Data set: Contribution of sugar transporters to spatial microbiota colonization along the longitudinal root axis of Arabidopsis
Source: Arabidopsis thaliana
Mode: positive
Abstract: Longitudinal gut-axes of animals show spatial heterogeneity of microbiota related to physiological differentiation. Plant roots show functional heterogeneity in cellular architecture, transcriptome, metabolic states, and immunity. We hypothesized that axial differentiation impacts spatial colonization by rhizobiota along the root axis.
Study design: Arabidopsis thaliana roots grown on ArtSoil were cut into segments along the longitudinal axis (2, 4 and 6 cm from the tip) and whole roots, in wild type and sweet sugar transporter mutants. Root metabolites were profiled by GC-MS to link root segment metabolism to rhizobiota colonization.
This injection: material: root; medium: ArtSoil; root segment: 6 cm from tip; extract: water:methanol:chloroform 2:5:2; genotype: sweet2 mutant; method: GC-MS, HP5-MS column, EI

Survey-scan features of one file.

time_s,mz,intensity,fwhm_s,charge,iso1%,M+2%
960,73.1,6.9e4,3,1,10,-
960,159.0,4.1e4,2,1,16,4
960,258.1,1.2e5,2,1,22,7
960,243.1,3.3e4,2,1,24,7
960,129.0,1.5e4,2,-,-,-
963,218.1,2.2e4,5,-,-,-
966,205.1,1.9e4,5,-,-,-
966,103.0,1.5e4,6,1,13,-
966,217.1,6.1e4,5,-,-,-
966,361.2,4.2e4,2,1,33,19
966,191.1,1.2e4,3,1,18,14
967,204.1,4.2e4,3,-,-,-
974,204.1,3.0e4,3,-,-,-
974,129.0,1.5e4,2,-,-,-
975,305.1,1.3e5,2,1,28,16
975,217.1,1.3e5,2,1,21,10
975,73.1,8.7e4,3,1,9,-
975,318.1,7.2e4,2,-,-,-
975,191.1,6.6e4,2,1,19,10
975,319.2,3.2e4,2,-,-,-
975,265.1,3.1e4,2,1,27,21
975,133.0,1.4e4,2,-,-,-
975,432.2,1.4e4,2,-,-,-
975,320.1,1.4e4,2,1,36,8
975,367.1,1.2e4,2,1,35,25
976,281.0,2.5e4,2,1,30,17
976,221.1,2.4e4,3,1,25,-
976,355.1,4.5e4,2,1,38,26
976,232.1,1.3e4,2,-,-,-
986,319.1,1.9e4,2,1,29,16
993,204.1,1.3e4,2,-,-,-
1014,314.3,2.0e4,2,1,27,9
1018,333.1,2.1e4,2,1,35,18
1023,117.0,4.6e5,2,1,10,4
1023,132.0,2.7e5,2,-,-,-
1023,73.1,2.5e5,2,1,11,-
1023,129.0,1.9e5,2,1,14,-
1023,75.0,1.9e5,2,1,7,7
1023,145.1,1.9e5,2,1,14,-
1023,131.0,7.1e4,2,-,-,-
1023,201.1,6.8e4,2,-,-,-
1023,133.0,6.3e4,2,-,-,-
1023,69.1,4.0e4,2,-,-,-
1023,297.3,3.4e4,2,1,25,-
1023,83.1,2.7e4,2,-,-,-
1023,97.1,2.5e4,2,-,-,-
1023,116.0,2.4e4,2,-,-,-
1023,185.1,2.4e4,2,1,18,-
1023,257.2,2.4e4,2,1,24,8
1023,187.1,2.3e4,2,-,-,-
1023,95.1,2.1e4,2,-,-,-
1023,159.1,2.0e4,2,1,18,7
1023,98.1,2.0e4,2,-,-,-
1023,81.1,1.8e4,2,-,-,-
1023,143.0,1.7e4,2,-,-,-
1023,134.0,1.6e4,2,-,-,-
1023,71.1,1.5e4,2,-,-,-
1023,111.1,1.4e4,2,-,-,-
1023,67.1,1.4e4,2,-,-,-
1023,171.1,1.3e4,2,1,21,-
1023,341.3,6.1e5,2,1,27,7
1023,356.3,8.7e4,2,1,27,7
1023,313.2,4.0e4,2,1,25,-
1025,202.1,1.6e4,3,-,-,-
1026,299.0,2.9e4,2,1,27,14
1026,227.0,2.4e4,2,1,22,-
1026,315.1,1.7e4,2,1,31,26
1026,211.0,1.6e4,2,1,17,-
1026,243.1,1.4e4,5,-,-,-
1027,414.2,1.0e5,1,1,35,17
1027,242.1,3.4e4,2,-,-,-
1027,156.1,2.3e4,2,-,-,-
1027,128.1,1.5e4,2,-,-,-
1027,183.1,1.5e4,2,1,21,11
1027,325.1,1.4e4,2,1,35,-
1032,103.0,1.2e4,2,1,12,-
1032,333.1,2.4e4,2,1,37,20
1037,429.1,3.1e4,2,1,43,-
1037,355.1,3.0e4,2,1,36,25
1037,221.1,2.4e4,2,1,26,12
1037,281.0,1.9e4,2,1,30,18
1043,218.1,1.7e4,2,1,18,9
1075,299.1,2.0e4,2,1,29,15
1075,387.1,1.7e4,2,1,38,23
1094,281.0,2.6e4,2,1,27,18
1094,221.1,2.3e4,2,1,25,14
1094,73.1,3.5e4,3,1,11,-
1094,355.1,2.1e4,2,1,38,25
1094,429.1,2.1e4,2,1,45,-
1095,217.1,1.3e4,3,-,-,-
1141,204.1,6.0e4,2,1,21,11
1142,217.1,1.6e4,3,-,-,-
1146,361.2,1.4e4,2,1,35,18
1146,217.1,1.4e4,2,-,-,-
1148,355.1,3.5e4,2,1,35,25
1148,73.1,3.3e4,4,-,-,-
1148,221.1,2.7e4,2,1,24,14
1148,281.0,2.8e4,2,1,28,19
1148,429.1,1.6e4,2,1,46,-
1171,186.1,2.0e4,2,1,16,7
1197,73.1,4.5e5,2,1,9,13
1197,103.1,1.4e5,2,1,10,5
1197,129.1,1.3e5,2,1,14,22
1197,191.1,1.0e5,2,1,17,10
1197,204.1,6.6e4,2,-,-,-
1197,229.1,3.7e4,2,-,-,-
1197,133.0,3.6e4,2,1,17,13
1197,259.1,2.1e4,2,1,27,11
1198,361.2,1.9e6,2,1,33,16
1198,217.1,6.1e5,2,1,24,11
1198,437.2,3.1e5,2,1,40,22
1198,147.1,3.0e5,2,1,16,13
1198,271.1,2.3e5,2,1,24,11
1198,169.1,2.0e5,2,1,16,8
1198,243.1,1.4e5,2,1,23,28
1198,451.2,1.3e5,2,1,40,21
1198,319.1,1.1e5,2,-,-,-
1198,331.2,5.9e4,2,1,33,26
1198,205.1,5.5e4,2,1,25,-
1198,221.1,5.5e4,2,1,24,14
1198,230.1,5.0e4,2,-,-,-
1198,189.1,4.5e4,2,1,22,-
1198,320.2,4.4e4,2,-,-,-
1198,257.1,3.8e4,2,1,25,-
1198,117.0,3.3e4,2,1,12,16
1198,231.1,3.2e4,2,-,-,-
1198,157.0,3.2e4,2,1,16,16
1198,143.1,2.5e4,2,1,15,-
1198,305.1,2.3e4,2,-,-,-
1198,155.0,2.2e4,2,-,-,-
1198,321.1,2.0e4,2,1,26,8
1198,203.1,2.0e4,2,-,-,-
1198,215.1,1.8e4,2,-,-,-
1198,291.1,1.8e4,2,-,-,-
1198,345.1,1.7e4,2,-,-,-
1198,450.2,1.4e4,2,-,-,-
1198,347.1,1.4e4,2,1,31,26
1198,247.1,1.3e4,2,1,22,18
1198,306.1,1.2e4,2,-,-,-
1198,232.1,1.2e4,2,-,-,-
1198,295.1,1.2e4,2,1,32,22
1198,355.1,4.5e4,2,1,37,24
1198,429.1,3.3e4,2,1,42,-
1198,281.0,3.3e4,2,1,27,19
1201,239.2,1.3e4,2,1,19,-
1206,73.1,4.1e4,3,-,-,-
1206,204.1,4.1e4,2,1,24,11
1206,239.2,1.9e4,2,1,19,4
1207,217.1,2.4e4,2,-,-,-
1234,185.1,3.9e4,2,1,12,2
1240,204.1,1.4e4,2,1,25,-
1244,281.0,2.8e4,2,1,28,20
1244,221.1,2.6e4,2,1,26,14
1244,355.1,2.5e4,2,1,39,24
1244,429.1,1.9e4,2,1,44,29
1267,267.2,1.9e4,2,1,21,-
1272,267.2,2.3e4,3,1,22,-
1284,204.1,1.4e4,2,-,-,-
1288,355.1,2.4e4,2,1,36,22
1288,221.1,2.2e4,2,-,-,-
1288,429.1,1.7e4,2,1,36,29
1297,204.1,3.8e4,2,1,23,11
1297,217.1,1.7e4,3,-,-,-
1317,73.0,4.5e4,2,-,-,-
1317,324.2,3.3e4,2,1,29,12
1317,361.2,2.8e4,2,1,36,15
1317,217.1,2.7e4,2,-,-,-
1319,204.1,9.2e4,2,1,22,10
1319,191.0,2.3e4,3,1,23,-
1329,221.1,2.1e4,2,1,27,15
1329,355.1,2.0e4,2,1,35,25
1329,429.1,1.4e4,2,1,43,-
1365,217.1,1.5e4,3,1,25,16
1373,221.1,1.3e4,2,1,23,20
1373,355.1,1.2e4,2,1,35,29
1399,129.0,1.2e4,2,-,-,-
1411,129.1,1.4e4,2,-,-,-
1411,83.1,1.8e4,2,1,13,-
1411,255.2,1.4e4,2,1,24,22
1420,73.1,4.2e4,3,-,-,-
1421,217.1,2.5e4,2,-,-,-
1421,393.2,2.2e4,2,-,-,-
1421,450.2,1.4e4,2,1,41,23
1421,361.2,1.2e4,2,-,-,-
1435,95.1,3.0e4,2,-,-,-
1435,121.1,2.9e4,2,-,-,-
1435,107.1,2.6e4,2,-,-,-
1435,119.1,2.6e4,2,-,-,-
1435,135.1,2.0e4,2,-,-,-
1435,163.1,1.8e4,2,1,18,-
1435,160.1,1.7e4,2,-,-,-
1435,69.1,1.6e4,3,-,-,-
1435,217.1,1.5e4,3,1,22,21
1435,93.1,1.5e4,2,-,-,-
1435,71.1,1.4e4,3,-,-,-
1435,97.1,1.2e4,2,1,14,-
1435,396.4,9.2e4,2,1,32,7
1435,129.1,8.8e4,2,1,18,23
1435,357.4,8.7e4,2,1,29,5
1435,486.5,3.7e4,2,1,42,12
1435,381.4,3.7e4,2,1,32,8
1435,73.1,3.6e4,3,-,-,-
1435,145.1,2.8e4,2,-,-,-
1435,255.2,2.7e4,2,1,21,11
1435,356.3,2.5e4,2,-,-,-
1435,159.1,2.2e4,2,-,-,-
1435,81.1,2.1e4,2,1,13,-
1435,161.1,2.0e4,2,-,-,-
1435,105.0,2.0e4,2,-,-,-
1435,149.1,1.9e4,3,1,17,28
1435,109.1,1.8e4,2,-,-,-
1435,143.1,1.6e4,2,-,-,-
1435,85.1,1.5e4,2,1,10,-
1435,120.1,1.5e4,2,-,-,-
1435,213.1,1.4e4,2,-,-,-
1435,91.1,1.4e4,2,-,-,-
1435,173.1,1.3e4,2,-,-,-
1436,133.0,2.5e4,3,-,-,-
1436,275.3,1.8e4,2,1,23,4
1481,361.2,1.6e4,3,1,37,18
